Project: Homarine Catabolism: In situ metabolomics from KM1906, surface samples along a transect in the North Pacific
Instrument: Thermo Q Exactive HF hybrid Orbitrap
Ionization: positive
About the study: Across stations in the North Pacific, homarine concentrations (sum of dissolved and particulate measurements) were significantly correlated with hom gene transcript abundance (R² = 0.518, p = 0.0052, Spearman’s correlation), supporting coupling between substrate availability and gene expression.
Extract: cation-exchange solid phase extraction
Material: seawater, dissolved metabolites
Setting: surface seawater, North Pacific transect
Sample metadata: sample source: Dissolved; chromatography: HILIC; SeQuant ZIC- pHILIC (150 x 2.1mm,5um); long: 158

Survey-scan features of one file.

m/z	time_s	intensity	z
371.327	374	2.3e4	-
143.107	374	1.5e4	-
399.110	375	3.1e4	-
180.952	375	1.9e4	-
288.113	376	1.9e4	-
114.105	376	1.8e4	-
399.395	376	1.8e4	-
456.883	376	1.6e4	-
268.155	376	1.6e4	-
340.349	377	2.1e4	-
88.096	379	1.7e4	-
289.249	380	2.5e4	-
175.140	380	2.0e4	-
482.406	380	1.6e4	-
284.295	380	1.5e4	-
255.075	381	2.0e4	-
202.217	381	1.6e4	-
140.959	382	6.5e4	-
117.111	382	2.1e4	-
259.170	383	1.6e4	-
168.158	383	1.6e4	-
337.330	383	2.0e4	-
212.165	383	1.9e4	-
136.112	383	1.9e4	-
141.984	383	1.7e4	-
359.205	383	1.7e4	-
132.965	384	2.3e4	-
200.201	384	1.6e4	-
258.280	384	1.6e4	-
306.181	386	1.9e4	-
182.103	387	2.0e4	-
188.128	388	2.3e4	-
65.027	388	1.6e4	-
227.565	388	1.5e4	-
84.081	389	1.7e4	-
164.035	389	1.6e4	-
352.048	390	2.3e4	-
86.085	390	1.5e4	-
104.037	391	1.9e4	-
366.373	391	1.8e4	-
401.888	391	1.7e4	-
179.064	391	1.6e4	-
143.978	392	1.8e4	-
709.516	393	1.8e4	-
146.081	393	1.8e4	-
157.170	393	1.6e4	-
133.105	394	2.2e4	-
208.935	394	2.1e4	-
198.113	394	1.7e4	-
339.088	395	1.6e4	-
213.065	395	1.6e4	-
322.910	395	1.5e4	-
132.066	396	2.2e4	-
121.967	396	1.7e4	-
153.091	396	1.6e4	-
275.176	396	1.5e4	-
278.212	398	1.9e4	-
382.877	398	1.9e4	-
110.061	398	1.8e4	-
104.037	398	1.8e4	-
166.975	398	1.7e4	-
438.379	398	1.6e4	-
139.112	398	1.5e4	-
144.928	399	4.9e4	-
267.961	399	2.4e4	-
145.097	399	1.7e4	-
230.917	399	1.6e4	-
190.050	400	7.4e4	-
261.121	400	7.1e4	-
211.108	400	5.6e4	-
315.301	400	5.0e4	-
399.891	400	1.9e4	-
199.049	400	1.6e4	-
189.149	400	1.5e4	-
230.085	401	2.3e4	-
165.139	401	2.2e4	-
85.052	401	1.8e4	-
456.884	401	1.6e4	-
394.353	401	1.6e4	-
240.919	403	2.4e4	-
78.956	403	1.7e4	-
148.039	404	3.3e4	-
188.032	404	3.0e4	-
150.027	404	2.8e4	-
193.134	404	2.8e4	-
269.959	404	2.5e4	-
142.086	404	2.0e4	-
506.041	404	1.5e4	-
198.185	405	2.8e4	-
140.082	405	2.1e4	-
432.239	405	1.6e4	-
234.134	406	1.8e4	-
98.061	406	1.7e4	-
166.050	408	7.0e4	-
141.066	408	2.2e4	-
133.097	408	1.6e4	-
144.102	409	7.3e4	-
300.885	409	2.2e4	-
141.984	409	1.9e4	-
157.170	409	1.7e4	-
126.128	409	1.7e4	-
334.311	409	1.6e4	-
189.149	409	1.5e4	-
469.939	410	2.2e4	-
168.158	410	1.7e4	-
236.113	411	2.8e4	-
230.085	411	1.7e4	-
218.212	412	2.5e4	-
63.064	412	2.2e4	-
200.968	412	1.9e4	-
208.118	413	1.6e4	-
199.054	413	1.5e4	-
114.055	414	2.1e4	-
99.038	414	1.9e4	-
180.066	414	1.8e4	-
180.982	414	1.8e4	-
105.070	414	1.6e4	-
98.091	415	2.1e4	-
356.280	415	1.8e4	-
265.025	415	1.7e4	-
196.081	415	1.6e4	-
310.083	415	1.5e4	-
101.060	416	2.4e4	-
330.264	416	2.1e4	-
99.025	416	1.7e4	-
144.066	416	1.7e4	-
285.973	417	6.3e4	-
304.249	417	2.1e4	-
246.984	417	2.0e4	-
228.123	417	1.8e4	-
125.096	417	1.6e4	-
269.057	418	7.8e4	-
457.069	418	4.7e4	-
162.113	418	3.5e4	-
140.034	418	3.1e4	-
492.049	418	2.8e4	-
160.097	418	2.1e4	-
523.920	418	1.9e4	-
226.211	419	2.2e4	-
173.129	419	1.5e4	-
113.054	419	1.5e4	-
101.071	420	3.5e4	-
128.107	420	1.9e4	-
216.142	420	1.9e4	-
213.094	420	1.6e4	-
468.973	421	5.5e4	-
155.090	421	3.1e4	-
103.051	421	2.2e4	-
159.031	421	2.0e4	-
278.203	421	1.8e4	-
384.979	421	1.6e4	-
351.945	422	2.3e4	-
330.959	422	2.2e4	-
251.223	422	1.9e4	-
142.080	423	8.0e4	-
227.201	423	1.7e4	-
493.328	423	1.5e4	-
154.086	424	2.5e4	-
208.181	424	2.0e4	-
233.090	425	7.7e4	-
168.066	425	2.0e4	-
145.979	425	1.9e4	-
419.946	425	1.7e4	-
102.055	425	1.6e4	-
140.054	426	2.3e4	-
186.185	426	1.6e4	-
120.056	427	5.1e4	-
158.081	427	3.8e4	-
198.149	427	2.7e4	-
536.166	427	2.6e4	-
128.071	427	2.6e4	-
121.040	427	2.6e4	-
136.062	427	2.1e4	-
99.025	427	1.8e4	-
157.097	428	7.9e4	-
189.066	428	6.2e4	-
85.052	428	5.3e4	-
96.056	428	5.3e4	-
137.057	428	4.4e4	-
216.066	428	4.2e4	-
84.058	428	3.1e4	-
111.067	428	3.0e4	-
213.094	428	2.3e4	-
388.212	428	1.8e4	-
105.034	428	1.7e4	-
329.280	428	4.6e4	-
107.061	428	3.7e4	-
123.056	428	3.3e4	-
446.991	428	3.2e4	-
261.955	428	2.8e4	-
105.954	428	2.5e4	-
84.081	428	2.0e4	-
105.070	428	1.9e4	-
166.975	428	1.7e4	-
97.040	429	6.9e4	-
207.018	429	5.1e4	-
69.045	429	4.3e4	-
98.091	429	3.2e4	-
106.066	429	2.7e4	-
286.213	430	2.4e4	-
108.045	430	1.9e4	-
382.877	430	1.8e4	-
126.092	430	1.7e4	-
107.086	431	3.2e4	-
258.040	431	2.7e4	-
140.082	431	2.5e4	-
343.154	431	2.4e4	-
70.041	431	1.7e4	-
322.910	431	1.7e4	-
84.056	432	3.1e4	-
313.176	432	2.4e4	-
382.130	432	2.4e4	-
170.118	432	2.3e4	-
111.081	432	2.1e4	-
456.883	432	1.9e4	-
130.123	432	1.9e4	-
196.081	432	1.7e4	-
212.074	433	6.1e4	-
195.088	433	3.9e4	-
110.061	433	2.1e4	-
139.988	434	4.9e4	-
152.071	434	4.7e4	-
68.050	434	2.9e4	-
199.127	435	3.7e4	-
244.118	435	3.0e4	-
217.107	435	3.0e4	-
243.055	435	2.9e4	-
147.081	435	2.7e4	-
357.099	435	2.6e4	-
145.995	435	2.1e4	-
176.988	435	1.9e4	-
191.164	436	3.7e4	-
149.060	436	2.9e4	-
100.040	436	2.3e4	-
425.267	436	2.2e4	-
77.039	437	2.5e4	-
145.097	437	2.5e4	-
199.054	437	2.4e4	-
123.546	437	2.1e4	-
445.165	437	1.7e4	-
191.111	438	5.4e4	-
355.369	438	4.4e4	-
110.072	438	4.3e4	-
132.965	438	2.5e4	-
73.085	439	3.3e4	-
66.035	439	3.0e4	-
91.051	439	2.8e4	-
123.117	439	2.8e4	-
181.643	439	5.9e4	-
193.095	439	4.5e4	-
108.927	439	4.2e4	-
239.065	439	4.2e4	-
90.917	439	2.6e4	-
126.066	439	2.3e4	-
141.963	439	2.2e4	-
161.096	440	6.1e4	-
150.965	440	4.6e4	-
213.094	440	2.6e4	-
180.383	441	5.5e4	-
115.948	441	5.3e4	-
227.565	441	5.0e4	-
172.097	441	4.6e4	-
206.140	441	4.3e4	-
186.953	441	3.9e4	-
156.991	441	3.5e4	-
125.082	441	2.7e4	-
123.500	441	2.2e4	-
136.994	442	5.4e4	-
112.087	442	3.6e4	-
162.985	442	3.4e4	-
106.948	442	3.0e4	-
178.123	442	2.8e4	-
175.072	443	4.5e4	-
163.001	443	4.4e4	-
104.969	443	4.3e4	-
127.087	443	3.6e4	-
230.917	443	3.2e4	-
536.166	443	3.1e4	-
189.124	443	2.9e4	-
140.126	444	5.8e4	-
312.041	444	5.7e4	-
260.151	444	3.6e4	-
172.153	444	3.2e4	-
73.077	445	6.4e4	-
135.011	445	2.7e4	-
136.022	446	7.2e4	-
178.986	446	3.9e4	-
236.113	446	3.9e4	-
193.002	446	3.8e4	-
378.863	446	3.3e4	-
141.066	447	7.6e4	-
279.159	447	6.6e4	-
424.264	447	5.7e4	-
199.169	447	3.4e4	-
216.095	448	4.4e4	-
193.095	448	4.3e4	-
398.995	448	3.0e4	-
126.066	448	2.9e4	-
123.117	448	2.7e4	-
172.116	448	9.2e4	-
109.102	448	3.9e4	-
392.288	448	3.7e4	-
159.031	448	2.3e4	-
105.045	449	4.8e4	-
335.978	450	5.5e4	-
86.097	450	5.2e4	-
126.105	450	4.9e4	-
360.181	450	3.6e4	-
62.073	450	3.1e4	-
399.109	450	2.7e4	-
343.154	450	2.7e4	-
176.140	451	8.9e4	-
186.197	451	2.9e4	-
85.052	451	1.7e4	-
118.419	452	4.1e4	-
288.290	452	3.2e4	-
211.108	452	2.8e4	-
237.912	452	2.8e4	-
145.979	452	2.3e4	-
187.127	452	2.1e4	-
87.094	453	8.5e4	-
151.050	453	4.6e4	-
117.755	453	4.3e4	-
122.035	453	3.0e4	-
243.055	453	2.8e4	-
248.164	453	2.6e4	-
151.012	453	2.4e4	-
267.961	453	2.0e4	-
103.087	454	5.1e4	-
108.081	454	3.9e4	-
354.099	454	3.8e4	-
192.123	454	3.0e4	-
78.956	455	2.8e4	-
227.568	455	2.7e4	-
140.107	455	2.4e4	-
242.125	456	3.1e4	-
166.975	456	2.7e4	-
225.135	456	2.6e4	-
185.104	456	2.4e4	-
289.249	456	2.2e4	-
198.149	456	1.9e4	-
196.081	456	1.6e4	-
278.203	456	1.6e4	-
142.080	457	5.1e4	-
273.127	457	5.0e4	-
259.997	457	3.8e4	-
384.359	457	2.9e4	-
84.058	457	2.9e4	-
66.035	457	2.8e4	-
226.211	457	2.3e4	-
145.097	457	2.2e4	-
164.982	457	2.1e4	-
275.104	457	1.7e4	-
218.212	457	1.5e4	-
269.959	458	2.7e4	-
314.147	458	2.5e4	-
84.081	458	2.3e4	-
456.884	458	2.3e4	-
136.112	458	2.2e4	-
155.054	458	1.9e4	-
129.102	458	1.8e4	-
116.035	458	6.5e4	-
98.024	458	5.8e4	-
218.970	458	4.4e4	-
212.074	458	4.3e4	-
212.212	458	3.2e4	-
227.566	458	2.8e4	-
144.077	458	2.4e4	-
330.264	458	2.1e4	-
158.137	458	2.1e4	-
198.185	458	1.9e4	-
123.056	458	1.7e4	-
116.127	459	2.8e4	-
69.045	459	2.4e4	-
145.980	459	2.0e4	-
98.090	459	2.0e4	-
182.081	459	1.8e4	-
208.170	459	1.6e4	-
251.223	460	2.3e4	-
77.039	461	2.5e4	-
445.165	461	2.1e4	-
191.045	461	1.9e4	-
209.154	461	1.7e4	-
105.954	461	1.6e4	-
166.108	462	2.1e4	-
276.157	462	1.8e4	-
154.086	462	1.7e4	-
199.054	462	1.7e4	-
249.185	462	1.6e4	-
105.069	462	1.5e4	-
371.327	463	1.9e4	-
199.049	463	1.6e4	-
208.181	463	1.6e4	-
93.138	464	4.8e4	-
98.091	464	2.1e4	-
141.984	464	2.0e4	-
356.280	464	1.8e4	-
186.149	464	1.7e4	-
128.071	465	7.2e4	-
130.050	465	4.6e4	-
